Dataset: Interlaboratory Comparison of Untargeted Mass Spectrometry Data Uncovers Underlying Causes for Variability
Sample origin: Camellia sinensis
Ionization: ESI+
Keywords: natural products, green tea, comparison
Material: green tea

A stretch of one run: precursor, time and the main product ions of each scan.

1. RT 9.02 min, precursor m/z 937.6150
259.154/87; 497.385/100

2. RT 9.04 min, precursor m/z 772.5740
184.074/92; 184.113/1; 185.078/6; 611.469/3; 612.467/1; 754.537/100; 754.620/1; 755.541/51; 756.544/13; 757.544/3

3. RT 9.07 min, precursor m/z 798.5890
184.074/91; 185.076/6; 186.079/1; 495.406/1; 780.552/100; 781.555/52; 782.559/14; 783.556/2

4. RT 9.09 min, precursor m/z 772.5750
184.074/90; 184.112/1; 185.077/5; 611.469/3; 612.470/1; 754.538/100; 754.624/1; 755.541/48; 756.543/12; 757.547/2

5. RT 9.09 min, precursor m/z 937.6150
937.584/100; 937.701/1

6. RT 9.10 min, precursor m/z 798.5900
184.074/92; 185.078/7; 186.076/1; 780.551/100; 781.555/51; 782.558/14; 783.554/2

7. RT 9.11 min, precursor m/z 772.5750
184.074/91; 184.112/1; 185.076/6; 186.079/1; 611.466/3; 612.464/1; 754.537/100; 754.611/2; 755.540/52; 756.543/13; 757.545/3

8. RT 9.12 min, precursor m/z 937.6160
529.386/100

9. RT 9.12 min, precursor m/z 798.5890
184.074/98; 185.076/8; 186.077/1; 659.526/1; 780.552/100; 781.555/54; 782.560/16; 783.563/2

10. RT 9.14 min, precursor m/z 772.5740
184.074/85; 184.113/1; 185.078/6; 186.078/1; 754.536/100; 755.539/47; 756.541/12; 757.549/3

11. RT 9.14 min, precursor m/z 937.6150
936.562/1; 937.584/100

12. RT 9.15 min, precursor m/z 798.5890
184.074/94; 185.077/7; 186.077/1; 780.552/100; 781.555/49; 782.556/12; 783.560/3

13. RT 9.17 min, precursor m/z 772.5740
184.074/88; 184.113/1; 185.077/6; 754.537/100; 755.540/50; 756.543/13; 757.543/2

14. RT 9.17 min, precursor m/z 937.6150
937.584/100; 937.684/1

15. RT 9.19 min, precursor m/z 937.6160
937.463/1; 937.585/100; 937.679/2

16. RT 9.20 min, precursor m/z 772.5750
184.074/87; 185.078/7; 754.537/100; 755.540/52; 756.544/14; 757.546/3

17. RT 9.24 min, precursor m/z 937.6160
937.584/100; 937.679/2

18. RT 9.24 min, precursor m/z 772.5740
184.074/89; 185.078/6; 186.078/1; 754.537/100; 755.541/48; 756.544/13; 757.550/3

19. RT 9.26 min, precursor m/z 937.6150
937.585/100; 937.677/2

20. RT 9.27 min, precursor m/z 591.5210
95.086/3; 109.103/4; 123.119/2; 149.133/3; 161.132/2; 163.149/2; 239.237/4; 243.211/10; 261.221/53; 262.225/13; 279.230/4; 313.274/100; 314.278/23; 315.281/3; 317.246/11; 335.258/74; 336.262/19; 337.266/4; 355.071/6; 573.487/43; 574.490/18; 575.493/4

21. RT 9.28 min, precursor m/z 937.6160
937.487/1; 937.585/100; 937.678/2

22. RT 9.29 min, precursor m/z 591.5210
81.069/2; 95.086/5; 109.102/4; 149.133/3; 163.149/2; 173.135/3; 239.237/4; 243.211/10; 261.222/48; 262.224/10; 313.274/100; 314.278/23; 315.281/3; 317.248/9; 318.251/3; 335.258/70; 336.263/19; 337.267/3; 355.070/6; 573.488/38; 574.491/18; 575.495/5

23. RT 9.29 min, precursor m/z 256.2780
74.060/26; 88.075/100; 100.076/18; 102.093/38; 116.108/52; 136.930/24

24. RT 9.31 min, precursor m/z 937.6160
937.501/1; 937.585/100; 937.681/2

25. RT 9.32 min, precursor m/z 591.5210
81.070/2; 95.086/3; 109.101/3; 123.119/3; 135.118/2; 149.134/2; 173.133/3; 239.237/5; 243.211/10; 261.222/55; 262.226/9; 313.274/100; 314.276/21; 315.281/4; 317.247/9; 318.250/2; 335.258/79; 336.262/20; 355.071/5; 573.487/40; 574.492/18; 575.492/4

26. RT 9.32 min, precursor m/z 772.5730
184.074/91; 185.076/6; 462.161/1; 494.190/4; 495.194/3; 496.205/2; 601.434/1; 609.449/1; 611.461/2; 612.470/1; 613.479/2; 693.476/2; 754.538/100; 755.474/1; 755.540/50; 756.543/13; 757.544/3

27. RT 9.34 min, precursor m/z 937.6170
937.492/1; 937.584/100; 937.673/2

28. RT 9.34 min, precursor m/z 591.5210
95.087/3; 109.102/4; 123.118/3; 135.118/3; 149.132/2; 163.148/3; 173.133/3; 239.238/4; 243.211/10; 261.222/55; 262.226/10; 279.232/2; 313.274/100; 314.277/23; 317.248/9; 318.250/3; 335.259/77; 336.261/20; 355.071/4; 573.488/43; 574.491/18; 575.492/4

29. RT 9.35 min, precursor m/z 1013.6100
145.054/2; 163.060/6; 239.238/2; 243.211/7; 261.222/37; 262.224/8; 313.274/100; 314.277/21; 315.279/2; 317.246/3; 325.114/1; 335.258/92; 336.262/19; 337.267/3; 573.487/74; 574.491/30; 575.497/7; 591.498/81; 592.500/39; 593.504/7; 735.543/1; 1013.601/15

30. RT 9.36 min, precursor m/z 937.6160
937.495/1; 937.585/100; 937.675/3
